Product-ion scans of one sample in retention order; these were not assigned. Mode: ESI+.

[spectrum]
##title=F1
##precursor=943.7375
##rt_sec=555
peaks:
285.2206 / 13
575.4984 / 36
577.5172 / 29
601.5142 / 145
603.5319 / 44
621.4883 / 35
623.4991 / 22
880.7351 / 14
903.7366 / 309
908.7601 / 19
927.7672 / 29
938.7603 / 225
943.7332 / 999

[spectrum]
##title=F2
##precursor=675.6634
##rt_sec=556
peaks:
360.3507 / 530
638.5785 / 52
640.6237 / 999
641.6902 / 164
641.9076 / 56
642.0673 / 65
642.1064 / 84
642.2749 / 216
642.4730 / 293
642.6636 / 125
642.8745 / 83
658.6362 / 70
675.6607 / 105

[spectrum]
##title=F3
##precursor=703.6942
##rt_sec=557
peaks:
319.2237 / 41
680.6172 / 112
687.5646 / 609
703.6935 / 999

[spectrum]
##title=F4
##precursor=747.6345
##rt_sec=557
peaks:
59.0625 / 109
437.3615 / 109
439.3759 / 805
463.3762 / 222
465.3912 / 86
491.4055 / 260
519.4380 / 999
524.4740 / 64
547.4717 / 222
549.4850 / 62
575.4999 / 253
736.6396 / 549
747.6328 / 916

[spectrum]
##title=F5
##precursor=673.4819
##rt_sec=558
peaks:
147.1155 / 58
161.1334 / 57
243.2099 / 48
293.2139 / 108
303.2297 / 42
304.2342 / 46
358.3395 / 121
368.3369 / 45
369.3506 / 999
370.3539 / 818
371.3566 / 388
638.6112 / 529
639.6185 / 82
643.6338 / 141
661.5498 / 183
661.6690 / 130

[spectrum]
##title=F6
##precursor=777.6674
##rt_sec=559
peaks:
59.0623 / 98
88.1131 / 81
641.6294 / 44
741.5959 / 999
745.5757 / 170
745.6209 / 85
745.7319 / 271
777.6719 / 738

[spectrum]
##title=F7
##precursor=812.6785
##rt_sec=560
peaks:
184.0733 / 107
491.4073 / 85
493.4255 / 16
495.4369 / 16
515.4096 / 47
517.4252 / 62
519.4374 / 47
521.4534 / 16
547.4714 / 21
549.4813 / 24
551.5115 / 13
575.5020 / 184
577.5173 / 28
595.4674 / 35
597.4831 / 26
599.5048 / 19
601.5156 / 26
603.5301 / 31
623.5057 / 32
625.5123 / 13
702.5969 / 30
741.5986 / 18
777.5952 / 15
777.6523 / 24
795.6414 / 45
806.5636 / 116
806.6888 / 127
812.6724 / 999

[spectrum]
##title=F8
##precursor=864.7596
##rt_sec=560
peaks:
261.2211 / 89
517.4224 / 42
551.5014 / 335
565.4727 / 57
573.4861 / 418
575.5010 / 57
577.5134 / 83
591.4901 / 65
811.7130 / 86
812.6082 / 159
812.6687 / 369
829.7248 / 999
847.7253 / 51
864.7568 / 883

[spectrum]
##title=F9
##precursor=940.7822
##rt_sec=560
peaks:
261.2211 / 75
317.2471 / 34
573.4850 / 269
575.5013 / 93
577.5163 / 403
578.5176 / 46
579.5239 / 41
599.4992 / 340
601.5168 / 65
603.5302 / 116
623.4987 / 93
649.5139 / 65
837.7267 / 110
855.7384 / 492
890.7752 / 56
905.7546 / 806
940.7861 / 999

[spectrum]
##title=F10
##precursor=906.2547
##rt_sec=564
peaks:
221.0843 / 38
225.0424 / 14
239.0948 / 31
281.0510 / 36
295.1030 / 24
299.0616 / 49
341.0177 / 40
355.0699 / 236
359.0282 / 56
415.0357 / 24
429.0878 / 338
503.1062 / 36
651.1422 / 14
889.2285 / 28
903.3432 / 15
906.2527 / 999

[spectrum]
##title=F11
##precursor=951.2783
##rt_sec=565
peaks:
59.0628 / 47
355.0672 / 12
357.0674 / 17
430.0905 / 11
431.0864 / 32
432.0859 / 12
910.2557 / 278
910.7213 / 34
951.2814 / 999

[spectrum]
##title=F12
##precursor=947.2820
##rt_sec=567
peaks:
59.0632 / 61
391.2843 / 19
501.3933 / 30
525.3934 / 41
575.5031 / 111
767.6085 / 11
780.5597 / 14
798.5661 / 17
798.6571 / 187
798.7299 / 9
944.7017 / 8
947.2823 / 999

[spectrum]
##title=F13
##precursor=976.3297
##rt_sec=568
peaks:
946.7482 / 220
947.2805 / 495
947.7610 / 999
947.8366 / 85
976.3286 / 81

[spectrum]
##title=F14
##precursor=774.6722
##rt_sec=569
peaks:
88.1130 / 150
184.0729 / 37
518.4885 / 11
745.5243 / 12
745.6179 / 257
756.5502 / 20
774.6690 / 999

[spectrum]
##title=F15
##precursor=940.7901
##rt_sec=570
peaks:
285.2202 / 68
577.5129 / 107
603.5308 / 473
621.4819 / 41
623.4988 / 147
838.6824 / 208
905.7519 / 999
923.7556 / 67
940.7882 / 971

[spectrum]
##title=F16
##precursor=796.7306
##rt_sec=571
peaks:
102.1284 / 168
184.0729 / 65
277.2119 / 56
295.2275 / 93
369.3512 / 506
663.5634 / 47
685.5500 / 442
708.6241 / 999
796.7262 / 269

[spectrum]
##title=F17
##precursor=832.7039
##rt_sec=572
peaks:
184.0732 / 215
197.0806 / 35
369.3506 / 68
521.4559 / 54
523.4738 / 79
545.4610 / 43
601.5151 / 139
603.5389 / 78
685.5493 / 119
708.6302 / 276
796.6260 / 737
796.7291 / 225
815.6645 / 49
832.7098 / 999

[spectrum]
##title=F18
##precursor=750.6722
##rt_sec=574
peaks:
88.1134 / 123
549.4885 / 49
743.6137 / 999
750.6713 / 719

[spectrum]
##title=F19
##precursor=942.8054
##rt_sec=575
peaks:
577.5167 / 107
599.5016 / 50
601.5146 / 66
603.5316 / 72
605.5471 / 114
622.4888 / 44
623.4958 / 67
625.5148 / 77
651.5314 / 74
883.7697 / 199
907.7697 / 694
918.7254 / 48
918.8038 / 215
942.7999 / 999

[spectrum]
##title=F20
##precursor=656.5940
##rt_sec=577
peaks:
327.0545 / 40
369.3510 / 820
413.2647 / 999
439.3756 / 44
639.5715 / 64
656.5939 / 183

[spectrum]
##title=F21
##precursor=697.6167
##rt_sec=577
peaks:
59.0629 / 57
325.0412 / 69
327.0605 / 76
369.3502 / 999
370.3480 / 57
411.3474 / 62
413.2637 / 380
656.5782 / 140
656.6039 / 98
697.6227 / 174

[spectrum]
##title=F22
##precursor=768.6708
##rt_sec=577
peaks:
465.3917 / 351
467.4069 / 999
491.4081 / 655
493.4224 / 165
519.4388 / 509
521.4527 / 76
547.4691 / 542
549.4798 / 64
575.5011 / 678
577.5161 / 82
603.5304 / 113
764.6736 / 115

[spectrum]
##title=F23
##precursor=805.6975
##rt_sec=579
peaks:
59.0632 / 67
184.0730 / 180
786.5945 / 999
805.6957 / 484

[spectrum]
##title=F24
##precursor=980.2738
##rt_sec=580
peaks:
221.0836 / 36
225.0422 / 10
239.0941 / 23
281.0506 / 65
295.1022 / 23
299.0613 / 76
341.0173 / 29
355.0691 / 135
359.0270 / 33
369.1200 / 19
415.0344 / 33
429.0867 / 210
503.1052 / 187
655.4866 / 9
940.7332 / 18
963.2419 / 38
963.7206 / 88
977.1160 / 18
980.2668 / 999

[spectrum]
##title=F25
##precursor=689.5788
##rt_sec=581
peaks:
135.1164 / 41
147.1146 / 53
149.1340 / 40
175.1469 / 46
205.1588 / 59
229.1915 / 53
303.2296 / 63
320.2253 / 47
321.2390 / 200
368.3524 / 33
369.3509 / 776
435.3795 / 36
689.5757 / 999

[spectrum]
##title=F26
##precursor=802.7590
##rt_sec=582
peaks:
184.0731 / 124
264.2676 / 123
481.4201 / 75
501.3905 / 74
502.4962 / 95
503.4046 / 69
505.4197 / 55
522.5217 / 66
527.4060 / 108
529.4219 / 46
545.4564 / 47
573.4826 / 44
575.4939 / 40
577.5161 / 348
579.5259 / 55
601.5206 / 134
784.7496 / 549
785.6550 / 62
795.6445 / 999
800.6708 / 530
802.7552 / 409

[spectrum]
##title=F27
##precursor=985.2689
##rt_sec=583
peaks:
431.0913 / 28
432.0844 / 24
505.1027 / 23
571.4684 / 52
595.4683 / 40
597.4841 / 80
601.5182 / 61
603.5323 / 62
615.4946 / 36
617.5118 / 119
619.4715 / 25
619.5275 / 47
621.4850 / 47
881.7563 / 30
899.7121 / 26
899.7610 / 50
916.7332 / 563
985.2691 / 999

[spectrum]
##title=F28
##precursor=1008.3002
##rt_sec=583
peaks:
916.7272 / 88
985.2667 / 999
985.7055 / 270
1008.3004 / 420

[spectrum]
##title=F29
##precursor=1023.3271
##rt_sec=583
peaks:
59.0625 / 357
657.4054 / 55
916.7493 / 95
985.2720 / 999
985.7038 / 286
990.8559 / 42
1008.2145 / 48
1008.3009 / 933
1008.7441 / 80
1008.7938 / 117
1008.8542 / 127

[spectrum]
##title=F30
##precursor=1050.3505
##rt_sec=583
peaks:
88.1136 / 101
985.2623 / 101
1008.3074 / 103
1023.2969 / 999
1050.3497 / 197

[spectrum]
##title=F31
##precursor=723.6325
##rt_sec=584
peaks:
59.0633 / 68
297.2408 / 57
369.3507 / 999
665.5834 / 117
682.6085 / 161
723.6287 / 697

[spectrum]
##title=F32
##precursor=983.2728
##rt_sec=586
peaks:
886.7891 / 46
921.7339 / 999
921.8277 / 47
983.2691 / 717

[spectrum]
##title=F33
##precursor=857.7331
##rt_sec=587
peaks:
59.0631 / 84
261.2192 / 27
543.4376 / 60
545.4534 / 499
547.4684 / 448
571.4683 / 141
573.4822 / 58
597.4837 / 361
599.4992 / 168
807.6876 / 22
825.6906 / 105
842.7176 / 145
857.7258 / 999

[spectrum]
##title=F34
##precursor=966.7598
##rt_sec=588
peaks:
603.5322 / 37
621.4824 / 126
647.4963 / 23
651.5284 / 84
695.4922 / 22
933.7648 / 29
933.8080 / 22
945.7440 / 38
949.7701 / 50
962.8184 / 541
963.6656 / 22
966.7477 / 999

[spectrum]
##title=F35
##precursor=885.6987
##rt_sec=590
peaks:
261.2214 / 48
571.4698 / 999
573.4847 / 855
597.4855 / 804
599.4995 / 264
833.6977 / 44
851.7020 / 276
868.7324 / 321

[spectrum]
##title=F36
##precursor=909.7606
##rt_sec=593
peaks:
59.0626 / 75
523.4674 / 19
549.4819 / 34
551.5010 / 27
577.5145 / 145
605.5458 / 21
836.6777 / 196
836.7577 / 335
849.6188 / 15
909.7573 / 999

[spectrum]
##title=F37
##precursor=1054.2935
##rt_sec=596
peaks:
221.0840 / 30
225.0420 / 9
239.0945 / 24
281.0508 / 40
295.1025 / 22
299.0615 / 56
341.0171 / 15
355.0692 / 196
359.0273 / 21
369.1209 / 15
415.0354 / 26
429.0877 / 123
503.1058 / 110
577.1234 / 33
1037.2637 / 44
1050.8990 / 14
1054.2871 / 999

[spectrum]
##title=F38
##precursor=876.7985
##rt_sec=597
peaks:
102.1282 / 188
549.4822 / 59
551.4983 / 616
575.4990 / 131
577.5137 / 150
589.4783 / 48
603.5298 / 82
845.7087 / 86
862.7109 / 999
876.7910 / 707

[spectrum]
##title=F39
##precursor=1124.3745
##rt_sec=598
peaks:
88.1129 / 97
1058.2828 / 363
1095.9517 / 44
1096.3145 / 999
1096.9143 / 145
1124.3685 / 281

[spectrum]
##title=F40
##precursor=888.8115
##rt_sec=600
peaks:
575.5009 / 56
577.5163 / 999
871.7333 / 159

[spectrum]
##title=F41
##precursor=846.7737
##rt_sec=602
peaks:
261.2209 / 41
545.4530 / 125
546.4577 / 171
547.4673 / 654
548.4737 / 716
549.4785 / 999
550.4884 / 323
551.4920 / 314
571.4691 / 113
572.4741 / 181
573.4799 / 398
574.4886 / 239
575.4932 / 339
576.5042 / 70
577.5080 / 89
599.4993 / 264
600.5043 / 447
601.5092 / 654
602.5207 / 53
603.5232 / 78
811.7052 / 91
829.7151 / 670
844.0192 / 50

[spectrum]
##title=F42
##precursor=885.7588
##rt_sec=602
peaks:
59.0631 / 89
535.4709 / 48
537.4854 / 18
559.4688 / 26
561.4857 / 25
583.4642 / 17
597.4822 / 21
599.5009 / 44
601.5166 / 42
838.7971 / 35
839.7137 / 24
849.6872 / 98
856.7336 / 327
885.7578 / 999

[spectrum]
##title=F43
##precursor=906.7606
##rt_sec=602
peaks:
561.4846 / 184
856.7314 / 79
885.6707 / 999
885.7573 / 543
888.8116 / 61
906.7471 / 921

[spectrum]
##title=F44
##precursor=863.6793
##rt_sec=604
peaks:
197.0799 / 80
507.4385 / 93
509.4533 / 287
519.4426 / 54
521.4557 / 64
533.4538 / 122
535.4689 / 78
547.4677 / 211
549.4838 / 80
561.4826 / 199
563.4993 / 45
575.4993 / 87
577.5157 / 24
589.5158 / 67
806.5598 / 36
806.7163 / 567
846.7210 / 23
863.6896 / 999

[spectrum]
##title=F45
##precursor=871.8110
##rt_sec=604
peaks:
261.2207 / 117
262.2242 / 50
263.2359 / 57
313.2723 / 40
337.2723 / 52
571.4680 / 174
572.4716 / 283
573.4817 / 814
574.4849 / 976
575.4973 / 677
576.5005 / 778
597.4827 / 572
598.4855 / 772
599.4988 / 421
600.5005 / 609
601.5147 / 70
602.5179 / 134
836.7144 / 195
854.7216 / 999
868.9582 / 89

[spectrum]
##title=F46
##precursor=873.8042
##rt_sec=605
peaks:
261.2203 / 50
262.2231 / 42
263.2340 / 42
571.4669 / 44
572.4711 / 119
573.4813 / 366
574.4866 / 784
575.4935 / 767
576.4998 / 999
577.5071 / 403
578.5098 / 305
597.4830 / 162
598.4869 / 438
599.4926 / 460
600.4982 / 618
601.5074 / 208
602.5104 / 215
838.7237 / 63
854.7163 / 83
856.7330 / 685
870.9598 / 43

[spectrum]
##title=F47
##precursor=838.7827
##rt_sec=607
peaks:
88.1131 / 332
533.4538 / 164
535.4682 / 543
537.4837 / 235
545.4514 / 50
547.4695 / 158
549.4836 / 57
551.5029 / 91
559.4684 / 282
561.4822 / 345
563.4995 / 41
573.4844 / 415
575.5008 / 250
579.5307 / 46
587.4998 / 166
601.5145 / 76
815.7032 / 65
832.7302 / 999
838.7756 / 992

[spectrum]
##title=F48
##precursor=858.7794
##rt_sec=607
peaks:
559.4709 / 119
561.4858 / 999
563.5013 / 104
573.4857 / 148
575.5016 / 49
585.4855 / 61
587.5012 / 146
599.5016 / 614
601.5164 / 47
841.7258 / 302

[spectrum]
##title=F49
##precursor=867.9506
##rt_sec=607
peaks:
559.4702 / 110
561.4850 / 999
563.5001 / 102
573.4850 / 132
575.4984 / 52
585.4857 / 63
587.4990 / 137
599.5002 / 573
601.5149 / 48
841.7242 / 125
858.7499 / 272

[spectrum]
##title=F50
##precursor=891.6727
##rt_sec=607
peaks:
88.1133 / 412
89.1163 / 56
559.4734 / 29
561.4840 / 301
563.5098 / 23
573.4811 / 53
575.4982 / 55
576.5029 / 78
577.5236 / 24
578.5202 / 64
580.5258 / 19
587.5012 / 43
592.4945 / 22
599.5008 / 194
601.5345 / 21
603.5294 / 108
604.5350 / 233
611.8751 / 21
841.7238 / 60
858.7515 / 113
867.6775 / 45
867.7120 / 38
867.7527 / 33
867.8041 / 95
868.2607 / 24
868.7338 / 53
874.7538 / 21
891.6801 / 999

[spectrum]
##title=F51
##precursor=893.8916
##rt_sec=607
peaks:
88.1128 / 41
549.4835 / 179
561.4844 / 60
575.4987 / 49
576.4988 / 72
578.5136 / 63
599.4965 / 50
603.5303 / 119
604.5352 / 232
891.6739 / 985
891.8093 / 999

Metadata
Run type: pooled QC
Dataset: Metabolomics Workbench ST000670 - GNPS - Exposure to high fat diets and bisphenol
